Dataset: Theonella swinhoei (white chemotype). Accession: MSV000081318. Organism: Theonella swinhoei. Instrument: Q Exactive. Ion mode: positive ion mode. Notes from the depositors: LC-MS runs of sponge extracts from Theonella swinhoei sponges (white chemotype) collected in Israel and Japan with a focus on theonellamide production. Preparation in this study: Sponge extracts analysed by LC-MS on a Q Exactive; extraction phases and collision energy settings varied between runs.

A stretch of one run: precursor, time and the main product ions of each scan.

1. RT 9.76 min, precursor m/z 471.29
105.034; 5
106.052; 12
113.060; 25
133.086; 26
167.070; 10
171.138; 2
173.060; 100
174.063; 12
177.112; 5
217.086; 17
218.089; 2

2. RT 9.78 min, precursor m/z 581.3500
121.101; 3
133.086; 20
149.096; 5
167.070; 9
167.106; 2
177.091; 11
177.112; 5
179.107; 3
185.081; 3
193.122; 2
195.102; 31
196.105; 3
197.117; 5
239.128; 100
240.131; 11
241.143; 7
283.153; 3

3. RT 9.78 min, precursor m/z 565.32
123.117; 6
133.086; 25
149.096; 3
151.112; 18
167.070; 7
169.122; 6
175.076; 6
176.079; 4
177.091; 4
177.112; 5
179.107; 30
195.102; 8
197.117; 60
201.091; 2
239.128; 29
240.131; 5
241.143; 100
547.310; 3

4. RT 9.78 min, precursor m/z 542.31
113.060; 78
114.064; 3
123.117; 4
133.086; 31
151.112; 16
167.070; 20
168.074; 2
169.122; 7
173.060; 32
177.113; 8
179.107; 24
180.110; 4
185.081; 3
197.117; 81
198.121; 13
217.086; 6
241.143; 100
242.147; 19

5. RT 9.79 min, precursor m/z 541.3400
113.060; 28
123.117; 3
133.086; 21
151.112; 14
167.070; 13
169.122; 5
173.060; 18
177.112; 4
179.107; 23
180.110; 3
197.117; 82
198.121; 11
217.086; 4
239.127; 8
240.131; 8
241.143; 100
242.147; 17
285.170; 3

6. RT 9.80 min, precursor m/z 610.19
133.086; 8
151.112; 18
169.122; 6
177.091; 2
179.107; 30
180.110; 2
195.102; 3
197.117; 54
198.121; 5
239.128; 15
240.131; 2
241.143; 100
242.147; 11
285.009; 2
355.070; 2

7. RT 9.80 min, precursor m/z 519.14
113.060; 26
133.086; 56
149.045; 10
167.056; 14
167.070; 19
173.060; 22
174.063; 14
175.075; 100
176.079; 14
177.112; 14
195.102; 7
201.091; 20
219.102; 30
239.128; 39
299.062; 52
300.062; 14
344.976; 14
503.286; 9

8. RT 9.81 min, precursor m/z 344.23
89.060; 21
98.985; 100
105.034; 2
113.060; 4
114.092; 2
133.086; 16
151.112; 3
174.992; 38
175.075; 8
176.989; 8
177.112; 4
179.107; 4
195.102; 3
197.117; 4
249.117; 2
251.000; 5
252.997; 3

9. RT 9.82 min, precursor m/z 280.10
72.938; 2
90.948; 5
105.034; 6
113.060; 10
118.943; 12
130.979; 4
136.953; 14
148.991; 3
149.023; 100
150.027; 10
158.974; 14
160.990; 36
175.075; 10
176.985; 23
177.005; 3
179.000; 77
180.003; 5
230.868; 2

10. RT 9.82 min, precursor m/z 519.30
113.060; 26
133.086; 56
167.056; 18
167.070; 14
173.060; 18
174.063; 14
175.076; 100
176.079; 14
177.112; 13
195.102; 9
201.091; 22
219.102; 31
239.128; 32
299.062; 60
300.062; 15
301.059; 8
344.976; 16
503.284; 10

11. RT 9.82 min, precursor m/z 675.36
151.112; 16
152.115; 7
169.122; 4
173.060; 6
175.075; 3
177.112; 4
179.107; 25
180.110; 13
197.117; 55
198.121; 28
199.123; 3
239.128; 3
241.143; 100
242.147; 67
243.149; 11
285.169; 3
286.173; 3
675.356; 39

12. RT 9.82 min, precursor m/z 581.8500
123.117; 4
133.086; 22
149.096; 4
151.112; 10
167.070; 20
169.122; 5
177.091; 7
177.112; 6
179.107; 20
185.081; 3
195.102; 21
197.117; 70
239.128; 71
240.131; 10
241.143; 100
273.133; 3
283.153; 3
285.169; 3

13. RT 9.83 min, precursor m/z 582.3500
123.117; 3
133.086; 14
151.112; 11
167.070; 8
169.122; 4
177.091; 3
177.112; 3
179.107; 20
195.102; 10
197.117; 68
239.128; 29
240.131; 4
241.143; 100
285.169; 3

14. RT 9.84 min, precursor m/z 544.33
113.060; 100
114.063; 8
133.086; 37
134.090; 3
157.086; 3
167.070; 16
173.060; 47
174.063; 6
175.075; 37
176.078; 3
177.113; 9
189.091; 3
197.117; 3
201.091; 4
217.086; 9
219.101; 17
239.127; 3
241.143; 3

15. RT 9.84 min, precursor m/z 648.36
173.060; 100
174.063; 15
175.075; 67
177.112; 10
189.091; 5
201.091; 25
217.086; 30
219.102; 31
239.128; 9
249.185; 5
275.128; 6
277.179; 9
303.123; 7
307.153; 5
351.181; 5
367.211; 27
368.215; 5
633.346; 5

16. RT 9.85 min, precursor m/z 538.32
113.060; 24
133.086; 24
149.045; 5
151.112; 11
167.055; 7
167.070; 12
177.091; 5
177.112; 6
179.107; 22
195.102; 19
197.117; 79
239.128; 61
240.131; 9
241.143; 100
299.061; 27
300.062; 10
301.059; 7
344.977; 5

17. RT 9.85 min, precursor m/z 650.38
173.060; 85
174.063; 13
175.075; 100
176.079; 14
177.112; 16
197.117; 11
201.091; 39
217.086; 25
219.102; 46
220.105; 7
239.128; 16
241.143; 12
277.179; 7
281.174; 8
351.181; 7
367.212; 20
633.348; 7
635.363; 9

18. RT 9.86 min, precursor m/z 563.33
133.086; 60
167.070; 18
173.060; 17
174.063; 10
175.075; 100
176.079; 13
177.091; 5
177.113; 15
179.106; 5
195.102; 12
197.117; 6
201.091; 26
219.102; 37
220.105; 5
239.128; 44
353.195; 7
545.293; 6
547.312; 11

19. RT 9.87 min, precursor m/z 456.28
102.068; 4
105.034; 11
106.052; 31
113.060; 100
114.063; 8
124.081; 2
133.086; 32
134.089; 2
139.075; 3
167.070; 21
168.074; 2
173.060; 30
174.063; 5
175.075; 19
177.112; 6
201.091; 7
217.086; 5
219.102; 6

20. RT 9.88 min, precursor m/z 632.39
133.086; 85
151.112; 20
173.060; 84
174.063; 12
175.075; 66
177.112; 21
179.106; 36
180.110; 23
197.117; 80
198.121; 54
199.124; 26
201.091; 13
217.086; 23
219.101; 39
239.128; 16
241.143; 100
242.147; 95
243.149; 54

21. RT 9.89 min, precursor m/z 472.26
105.034; 14
106.052; 20
113.060; 18
129.070; 2
133.086; 31
157.065; 3
167.070; 19
170.076; 3
173.060; 100
174.063; 12
175.075; 51
177.112; 7
189.091; 2
201.091; 45
217.086; 15
218.089; 3
219.102; 12
251.091; 3

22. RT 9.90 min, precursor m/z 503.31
105.034; 27
106.052; 7
113.060; 99
114.063; 14
133.086; 100
134.090; 6
161.059; 20
167.070; 13
169.086; 7
175.075; 38
176.078; 7
177.113; 20
205.086; 11
219.102; 12
225.112; 7
239.127; 7
293.138; 11
487.254; 8

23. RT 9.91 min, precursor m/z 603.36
133.086; 26
145.065; 4
153.091; 3
167.070; 21
173.060; 100
174.063; 10
177.112; 6
185.081; 4
189.091; 4
217.086; 26
218.089; 3
231.102; 3
257.080; 3
273.134; 3
275.127; 5
303.122; 12
347.149; 3
367.212; 7

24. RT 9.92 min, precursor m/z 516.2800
113.060; 16
133.086; 21
145.065; 2
167.070; 8
173.060; 100
174.063; 13
175.075; 55
177.112; 6
189.091; 3
201.091; 14
217.086; 20
218.089; 3
219.102; 17
367.212; 3
501.267; 3

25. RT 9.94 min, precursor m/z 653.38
149.096; 4
151.112; 17
169.122; 5
175.076; 3
177.091; 6
177.112; 3
179.107; 26
193.122; 2
195.102; 8
197.117; 45
201.091; 4
202.095; 2
239.128; 41
240.131; 6
241.143; 100

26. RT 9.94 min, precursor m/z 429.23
98.985; 3
105.034; 7
113.060; 4
133.086; 7
173.060; 100
174.063; 14
175.076; 14
217.086; 11
219.102; 3

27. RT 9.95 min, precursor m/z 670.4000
149.096; 2
151.112; 12
169.122; 4
177.091; 3
177.111; 2
179.107; 23
195.102; 7
197.117; 58
239.128; 27
240.131; 4
241.143; 100
285.169; 4

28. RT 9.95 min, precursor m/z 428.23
89.060; 8
105.034; 4
113.060; 4
133.086; 6
173.060; 100
174.063; 13
175.076; 9
217.086; 11
219.102; 2

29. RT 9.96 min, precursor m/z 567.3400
123.117; 11
133.086; 39
149.096; 4
151.112; 22
169.122; 7
177.113; 10
179.107; 32
180.110; 4
195.102; 9
195.138; 5
197.117; 62
198.121; 8
225.111; 6
239.128; 39
240.131; 8
241.143; 100
242.147; 17
565.265; 5

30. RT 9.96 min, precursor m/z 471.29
105.034; 5
106.052; 15
113.060; 13
133.086; 21
150.078; 2
167.070; 12
173.060; 100
174.063; 11
177.112; 4
217.086; 17
218.090; 2
